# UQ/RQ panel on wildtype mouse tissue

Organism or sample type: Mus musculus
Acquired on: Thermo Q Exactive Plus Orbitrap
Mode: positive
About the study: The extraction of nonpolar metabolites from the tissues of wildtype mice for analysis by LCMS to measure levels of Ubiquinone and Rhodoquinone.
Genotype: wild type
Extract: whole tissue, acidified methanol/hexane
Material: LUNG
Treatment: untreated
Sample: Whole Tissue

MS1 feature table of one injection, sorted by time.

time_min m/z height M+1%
6.47 846.628 3.2e4 -
6.47 948.743 3.2e4 -
6.47 786.597 3.2e4 -
6.47 901.680 3.2e4 -
6.47 899.662 3.1e4 -
6.47 957.738 3.0e4 -
6.47 753.496 2.9e4 -
6.47 818.592 2.8e4 -
6.47 833.416 2.8e4 -
6.47 608.580 2.7e4 -
6.47 702.546 2.7e4 -
6.47 716.560 2.7e4 -
6.47 769.602 2.6e4 -
6.47 874.780 2.6e4 -
6.47 646.622 2.5e4 -
6.47 975.720 2.5e4 -
6.47 809.544 2.5e4 -
6.47 782.579 2.4e4 -
6.48 734.569 2.6e4 -
6.48 950.816 2.3e4 -
6.49 639.353 5.0e4 -
6.51 925.795 4.4e4 51
6.52 644.367 3.0e4 -
6.53 901.689 3.4e4 -
6.53 671.470 2.9e4 -
6.53 670.621 2.4e4 -
6.54 861.608 5.6e4 45
6.54 947.730 5.4e4 -
6.54 950.645 4.1e4 -
6.54 845.634 3.8e4 -
6.54 645.451 3.8e4 -
6.54 961.717 3.7e4 -
6.54 721.489 3.7e4 -
6.54 902.685 3.6e4 -
6.54 800.571 3.3e4 -
6.54 959.716 3.3e4 -
6.54 766.525 3.3e4 -
6.54 827.604 3.2e4 -
6.54 818.614 3.2e4 -
6.54 789.534 3.1e4 -
